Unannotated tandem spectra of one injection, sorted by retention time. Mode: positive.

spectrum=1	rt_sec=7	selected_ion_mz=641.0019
Ion m/z	I(rel)
637.965	11
603.030	13
602.026	100
582.017	12
561.994	13
538.000	16
530.880	11
518.702	11
444.754	13
331.954	11
//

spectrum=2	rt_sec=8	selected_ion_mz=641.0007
Ion m/z	I(rel)
637.966	23
617.204	27
603.029	49
602.078	52
602.023	100
582.062	29
539.999	26
414.070	23
309.981	25
228.978	27
//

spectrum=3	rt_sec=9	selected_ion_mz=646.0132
Ion m/z	I(rel)
644.010	100
602.035	10
542.746	8
499.609	12
489.854	10
456.979	9
443.760	10
387.239	8
215.013	8
161.018	8
//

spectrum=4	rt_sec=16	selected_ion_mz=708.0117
Ion m/z	I(rel)
708.008	46
705.979	50
690.006	27
688.001	31
669.989	22
603.021	23
602.019	100
598.188	18
582.017	59
373.066	27
//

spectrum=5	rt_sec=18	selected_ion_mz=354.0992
Ion m/z	I(rel)
273.076	96
264.066	69
228.059	100
213.053	48
201.051	77
197.036	72
192.047	57
183.042	98
182.996	47
161.027	50
//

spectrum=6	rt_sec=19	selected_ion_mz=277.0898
Ion m/z	I(rel)
277.089	100
198.075	20
162.055	18
149.029	20
110.974	29
98.977	49
98.062	18
97.027	20
84.963	17
84.045	19
//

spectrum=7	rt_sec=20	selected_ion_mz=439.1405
Ion m/z	I(rel)
439.142	100
437.117	9
352.960	4
311.061	4
258.092	5
249.015	5
244.122	5
219.039	6
174.990	6
161.016	5
//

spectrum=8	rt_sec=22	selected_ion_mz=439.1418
Ion m/z	I(rel)
439.141	100
437.135	12
329.176	25
282.086	11
279.843	10
244.986	11
236.983	14
229.999	14
222.046	11
174.995	14
//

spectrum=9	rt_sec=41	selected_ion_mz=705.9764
Ion m/z	I(rel)
705.977	100
685.974	17
644.004	31
622.033	24
603.134	12
602.020	33
438.533	11
436.931	13
433.994	12
106.048	11
//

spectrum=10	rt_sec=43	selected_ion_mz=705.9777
Ion m/z	I(rel)
705.979	100
644.003	27
622.023	20
602.621	17
602.019	64
573.570	22
561.997	24
538.020	22
518.000	19
507.591	18
//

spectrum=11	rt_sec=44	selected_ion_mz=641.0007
Ion m/z	I(rel)
602.020	100
582.003	28
538.014	35
537.184	23
520.043	29
518.002	34
483.932	23
468.079	25
432.938	25
331.017	24
//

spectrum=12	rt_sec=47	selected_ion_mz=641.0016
Ion m/z	I(rel)
637.971	56
603.027	51
602.018	100
597.964	44
553.419	54
517.994	46
505.676	54
456.796	40
435.125	84
110.059	51
//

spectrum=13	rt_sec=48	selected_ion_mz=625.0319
Ion m/z	I(rel)
623.031	35
622.029	100
558.017	5
541.008	4
540.005	15
477.988	7
475.993	5
455.987	5
413.976	3
393.971	5
//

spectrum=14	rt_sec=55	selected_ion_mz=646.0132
Ion m/z	I(rel)
646.020	10
644.010	100
602.040	11
582.024	9
576.578	11
570.954	9
514.716	13
395.811	9
384.439	13
206.202	9
//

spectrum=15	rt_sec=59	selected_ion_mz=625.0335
Ion m/z	I(rel)
623.031	34
622.029	100
558.015	5
541.008	4
540.005	14
477.989	5
475.993	3
455.988	4
415.972	3
393.970	4
//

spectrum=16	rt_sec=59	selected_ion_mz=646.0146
Ion m/z	I(rel)
646.014	10
644.007	100
602.019	14
516.323	7
454.912	8
337.202	7
309.984	8
296.018	7
249.965	8
163.066	7
//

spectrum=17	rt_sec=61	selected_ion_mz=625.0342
Ion m/z	I(rel)
623.030	39
622.028	100
558.014	5
541.006	4
540.005	17
477.988	6
475.993	4
455.988	4
413.975	2
393.969	4
//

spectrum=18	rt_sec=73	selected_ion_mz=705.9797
Ion m/z	I(rel)
705.979	100
685.968	21
644.008	34
622.024	17
603.020	19
602.019	88
547.355	14
540.036	16
171.016	13
106.048	15
//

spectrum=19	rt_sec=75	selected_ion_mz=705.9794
Ion m/z	I(rel)
705.979	100
645.013	25
644.007	41
619.963	15
603.016	17
602.021	75
582.016	23
562.021	24
540.005	16
84.962	20
//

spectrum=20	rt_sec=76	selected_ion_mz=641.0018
Ion m/z	I(rel)
624.038	36
617.964	37
603.015	63
602.026	100
567.155	46
540.009	33
488.017	36
455.981	43
288.939	46
120.006	44
//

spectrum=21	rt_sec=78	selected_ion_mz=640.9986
Ion m/z	I(rel)
617.969	25
610.701	26
603.022	47
602.022	100
582.008	31
521.281	29
518.003	35
462.760	25
442.806	26
244.914	27
//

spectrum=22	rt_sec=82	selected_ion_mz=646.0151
Ion m/z	I(rel)
644.009	100
628.187	8
518.385	11
454.458	8
347.416	13
334.931	8
293.948	8
239.032	10
201.045	10
157.035	9
//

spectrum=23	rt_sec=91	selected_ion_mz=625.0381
Ion m/z	I(rel)
623.031	37
622.028	100
558.015	4
541.008	3
540.005	16
477.988	8
475.992	4
455.986	4
413.977	3
393.970	6
//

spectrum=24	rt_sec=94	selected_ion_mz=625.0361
Ion m/z	I(rel)
623.031	32
622.029	100
558.014	5
541.008	4
540.005	16
477.989	6
475.993	4
455.987	3
393.969	3
331.953	3
//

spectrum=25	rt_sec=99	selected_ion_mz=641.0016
Ion m/z	I(rel)
622.027	54
619.965	37
602.020	100
599.961	33
582.008	35
538.359	38
500.997	30
374.944	30
308.945	39
191.960	31
//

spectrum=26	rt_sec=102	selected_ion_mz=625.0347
Ion m/z	I(rel)
623.032	32
622.028	100
558.016	5
541.008	4
540.005	16
477.988	5
475.992	3
455.986	3
413.975	4
393.969	4
//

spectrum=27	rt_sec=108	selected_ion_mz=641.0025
Ion m/z	I(rel)
637.972	38
603.026	25
602.018	100
572.071	28
542.001	31
540.019	26
518.806	23
511.820	24
376.355	24
310.997	23
//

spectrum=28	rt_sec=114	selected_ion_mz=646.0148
Ion m/z	I(rel)
646.006	11
644.297	7
644.008	100
603.085	8
577.600	7
573.565	7
540.017	7
369.700	6
314.044	6
107.088	7
//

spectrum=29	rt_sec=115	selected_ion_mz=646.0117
Ion m/z	I(rel)
644.009	100
580.701	6
546.862	6
532.246	7
492.300	8
474.059	7
472.044	6
467.842	6
333.082	6
210.922	7
//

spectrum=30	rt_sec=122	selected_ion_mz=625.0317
Ion m/z	I(rel)
623.031	33
622.028	100
558.014	5
541.006	4
540.005	15
477.989	7
475.992	3
455.986	4
415.970	3
393.969	4
//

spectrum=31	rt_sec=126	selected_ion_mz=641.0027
Ion m/z	I(rel)
603.024	30
602.021	100
582.016	27
540.017	16
529.919	13
518.005	13
517.869	13
321.372	14
210.917	12
209.974	12
//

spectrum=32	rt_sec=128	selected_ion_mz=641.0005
Ion m/z	I(rel)
619.983	32
603.031	35
602.019	100
541.996	23
518.014	21
472.978	26
393.971	36
354.961	21
288.983	18
274.933	19
//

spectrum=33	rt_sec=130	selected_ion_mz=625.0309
Ion m/z	I(rel)
623.031	33
622.028	100
558.015	6
541.007	5
540.004	17
477.988	8
475.993	4
455.987	4
393.970	4
331.952	3
//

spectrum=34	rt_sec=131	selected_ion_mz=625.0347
Ion m/z	I(rel)
623.030	34
622.028	100
558.017	5
541.008	3
540.004	15
477.989	6
475.992	4
455.987	4
415.972	3
393.970	5
//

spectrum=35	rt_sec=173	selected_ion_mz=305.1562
Ion m/z	I(rel)
305.156	100
253.942	11
244.890	13
239.060	11
208.935	12
195.989	11
189.021	12
145.014	11
138.135	11
101.057	11
//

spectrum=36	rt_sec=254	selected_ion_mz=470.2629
Ion m/z	I(rel)
470.261	48
346.182	29
345.179	100
344.172	10
285.160	19
232.070	10
203.092	11
166.085	35
152.070	10
126.093	14
//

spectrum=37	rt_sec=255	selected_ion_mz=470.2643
Ion m/z	I(rel)
470.262	74
346.183	29
345.180	100
344.180	9
285.157	11
180.101	16
178.090	10
166.086	15
161.065	10
124.075	13
//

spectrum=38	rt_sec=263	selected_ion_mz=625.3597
Ion m/z	I(rel)
623.031	32
622.028	100
593.332	4
558.015	4
541.005	3
540.005	15
477.988	6
475.991	4
468.249	6
344.172	3
//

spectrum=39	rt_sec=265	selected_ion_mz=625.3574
Ion m/z	I(rel)
623.031	33
622.028	100
593.331	4
558.015	5
540.004	13
477.988	6
468.248	8
455.987	4
415.972	4
344.172	4
//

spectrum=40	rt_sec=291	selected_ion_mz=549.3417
Ion m/z	I(rel)
549.340	28
429.225	9
426.265	6
425.263	13
424.259	11
302.190	8
301.186	17
300.182	100
299.176	40
227.152	6
//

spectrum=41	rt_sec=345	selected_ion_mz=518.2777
Ion m/z	I(rel)
495.257	23
467.266	54
465.250	33
450.258	28
449.258	100
432.247	36
431.246	87
414.237	17
413.233	48
395.228	20
//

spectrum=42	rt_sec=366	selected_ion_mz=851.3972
Ion m/z	I(rel)
686.211	8
622.025	7
565.855	10
459.934	8
446.223	7
438.197	34
437.192	100
436.898	7
358.932	7
203.993	9
//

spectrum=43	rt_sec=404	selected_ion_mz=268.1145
Ion m/z	I(rel)
266.049	12
211.978	12
210.089	14
208.062	10
185.062	15
181.046	10
127.897	12
101.064	20
98.985	100
91.058	12
//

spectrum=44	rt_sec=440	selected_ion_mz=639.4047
Ion m/z	I(rel)
639.405	100
602.012	10
555.240	8
387.264	9
345.045	8
297.066	11
242.894	9
240.850	9
206.065	8
93.071	11
//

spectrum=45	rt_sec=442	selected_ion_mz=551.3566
Ion m/z	I(rel)
551.353	100
465.246	5
463.137	6
452.790	7
433.266	5
430.353	5
415.945	5
360.051	7
185.956	6
115.960	5
//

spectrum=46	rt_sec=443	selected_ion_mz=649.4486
Ion m/z	I(rel)
649.448	100
647.575	12
583.253	9
577.248	10
428.754	9
413.258	10
407.811	9
254.100	9
247.213	9
226.082	10
//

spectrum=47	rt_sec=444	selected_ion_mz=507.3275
Ion m/z	I(rel)
507.327	100
421.220	11
357.242	8
286.922	6
286.007	7
226.106	6
213.992	7
177.925	7
166.104	6
120.004	8
//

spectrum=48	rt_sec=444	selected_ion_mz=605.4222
Ion m/z	I(rel)
605.421	100
548.990	5
545.316	5
425.225	5
350.898	5
311.130	6
238.885	5
159.077	6
105.108	6
103.039	11
//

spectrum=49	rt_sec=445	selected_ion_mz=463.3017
Ion m/z	I(rel)
463.302	100
458.324	8
433.129	8
407.843	9
337.159	10
332.081	8
312.240	8
221.170	8
215.095	12
113.100	10
//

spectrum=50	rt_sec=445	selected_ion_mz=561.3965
Ion m/z	I(rel)
561.396	100
431.150	5
330.909	5
315.184	5
261.931	5
204.994	5
199.941	5
168.862	4
121.065	8
103.044	5
//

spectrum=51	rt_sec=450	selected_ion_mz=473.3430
Ion m/z	I(rel)
473.346	100
412.325	13
386.189	12
360.044	12
352.005	11
305.225	11
189.095	12
173.131	23
159.012	13
105.033	13
//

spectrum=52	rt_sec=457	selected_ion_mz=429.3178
Ion m/z	I(rel)
429.318	100
343.098	9
312.297	11
311.294	13
242.959	8
228.158	9
222.029	10
146.093	8
116.073	8
93.067	9
//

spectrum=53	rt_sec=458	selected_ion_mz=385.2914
Ion m/z	I(rel)
385.291	100
383.264	15
383.229	12
324.328	21
279.166	12
278.983	13
268.937	11
223.082	11
214.093	16
132.987	12
//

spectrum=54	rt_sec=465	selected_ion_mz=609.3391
Ion m/z	I(rel)
609.338	100
498.243	9
462.911	11
454.387	8
419.257	10
359.150	8
321.251	10
253.201	9
181.121	9
121.063	8
//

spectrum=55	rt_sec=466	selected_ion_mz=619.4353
Ion m/z	I(rel)
619.438	45
558.016	35
540.005	100
477.990	44
475.993	19
455.989	24
415.972	16
413.976	14
393.973	32
331.951	20
//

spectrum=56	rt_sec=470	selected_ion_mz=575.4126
Ion m/z	I(rel)
575.412	100
572.452	11
449.130	11
379.087	10
302.100	10
284.878	11
281.072	11
224.891	13
189.128	11
80.948	12
//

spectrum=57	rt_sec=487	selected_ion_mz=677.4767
Ion m/z	I(rel)
677.484	100
667.663	7
482.775	7
406.825	8
311.085	6
309.215	6
279.102	7
254.938	7
217.097	7
164.918	7
//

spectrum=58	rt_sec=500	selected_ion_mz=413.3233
Ion m/z	I(rel)
413.321	100
317.185	10
235.960	9
224.048	9
169.084	8
163.155	10
157.065	9
133.063	8
107.041	9
97.993	10
//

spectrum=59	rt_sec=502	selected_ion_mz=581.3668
Ion m/z	I(rel)
581.366	100
474.221	8
283.939	9
269.149	9
244.868	8
228.134	10
221.138	10
209.119	8
207.077	9
80.948	8
//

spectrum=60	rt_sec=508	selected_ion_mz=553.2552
Ion m/z	I(rel)
553.255	100
550.630	19
441.302	9
419.194	9
305.993	9
276.878	9
269.865	11
184.887	9
165.121	10
133.091	10
//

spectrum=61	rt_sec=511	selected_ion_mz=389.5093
Ion m/z	I(rel)
355.959	9
307.167	10
291.096	12
251.048	100
250.060	10
233.037	16
190.989	9
184.891	24
154.079	10
115.962	12
//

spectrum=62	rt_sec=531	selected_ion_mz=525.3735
Ion m/z	I(rel)
525.378	100
400.275	6
367.068	6
358.205	6
293.980	7
242.844	6
217.083	7
184.889	12
183.098	6
156.172	7
//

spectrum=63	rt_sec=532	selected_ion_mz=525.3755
Ion m/z	I(rel)
525.375	100
468.015	10
412.817	10
411.748	9
354.295	8
351.177	9
271.128	9
244.843	8
184.891	12
135.010	15
//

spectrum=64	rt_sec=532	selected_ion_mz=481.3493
Ion m/z	I(rel)
481.349	100
443.845	8
441.123	10
436.479	8
421.785	10
374.714	8
226.103	8
154.126	8
101.073	11
93.071	13
//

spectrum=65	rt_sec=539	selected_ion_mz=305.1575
Ion m/z	I(rel)
305.155	100
303.179	11
222.103	14
190.146	11
170.034	10
148.087	12
121.015	10
118.996	10
91.057	12
84.059	13
//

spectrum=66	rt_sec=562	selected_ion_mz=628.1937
Ion m/z	I(rel)
357.066	34
356.070	20
355.069	100
299.061	36
287.008	23
285.012	50
281.051	25
266.997	22
225.041	33
223.064	67
//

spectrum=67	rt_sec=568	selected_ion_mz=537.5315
Ion m/z	I(rel)
309.323	6
300.307	13
299.304	34
298.287	7
293.135	6
283.282	29
282.279	100
281.963	6
281.293	14
207.034	7
//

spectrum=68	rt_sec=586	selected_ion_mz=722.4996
Ion m/z	I(rel)
685.433	100
664.452	8
663.455	12
608.392	5
607.387	26
552.335	5
551.326	23
496.271	6
495.266	27
439.202	6
//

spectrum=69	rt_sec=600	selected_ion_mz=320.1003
Ion m/z	I(rel)
263.126	12
254.111	19
253.117	28
252.114	100
234.155	11
216.177	14
203.043	12
177.151	12
176.143	43
169.087	12
//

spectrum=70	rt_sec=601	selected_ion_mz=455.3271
Ion m/z	I(rel)
408.422	7
270.317	12
211.012	7
193.028	8
177.024	5
176.018	13
175.015	100
157.004	7
138.127	8
126.972	5
//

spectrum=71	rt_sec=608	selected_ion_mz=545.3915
Ion m/z	I(rel)
545.392	100
406.234	13
405.237	87
399.996	14
305.137	47
270.111	13
266.092	17
265.083	56
193.019	20
185.117	21
//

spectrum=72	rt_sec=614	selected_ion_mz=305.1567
Ion m/z	I(rel)
305.156	100
303.141	33
288.280	10
221.883	11
138.130	9
131.066	10
109.083	13
84.057	11
82.947	10
80.949	10
//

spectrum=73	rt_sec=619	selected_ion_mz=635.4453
Ion m/z	I(rel)
635.447	100
633.428	15
627.891	6
371.166	6
348.258	6
309.953	6
302.003	7
258.818	6
187.015	7
111.046	6
//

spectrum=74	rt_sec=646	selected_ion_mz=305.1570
Ion m/z	I(rel)
305.159	100
303.149	17
215.127	8
198.099	9
192.120	10
189.106	9
147.121	11
138.051	8
134.952	11
110.099	11
//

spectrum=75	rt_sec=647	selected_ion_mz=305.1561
Ion m/z	I(rel)
305.156	100
303.186	8
303.140	18
261.168	8
208.918	8
188.142	8
177.119	10
175.117	13
159.120	8
135.116	8
//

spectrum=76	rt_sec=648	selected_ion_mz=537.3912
Ion m/z	I(rel)
537.392	100
419.249	15
369.258	9
354.007	8
299.060	7
283.283	9
283.015	8
260.100	7
211.209	10
124.085	8
//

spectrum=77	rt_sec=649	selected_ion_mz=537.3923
Ion m/z	I(rel)
537.392	100
535.319	10
411.038	14
299.304	7
299.070	9
283.286	13
282.272	10
241.063	8
214.891	8
119.083	7
//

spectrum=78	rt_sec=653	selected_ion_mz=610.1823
Ion m/z	I(rel)
400.980	21
357.072	15
356.071	33
355.069	100
299.060	43
285.008	41
281.049	16
267.001	20
239.097	30
221.084	36
//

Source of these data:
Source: Rattus norvegicus
Mass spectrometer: maXis
Material: feces
Method: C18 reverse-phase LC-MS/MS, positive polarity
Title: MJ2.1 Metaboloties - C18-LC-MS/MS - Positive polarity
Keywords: MJ2.1 metabolites
Accession: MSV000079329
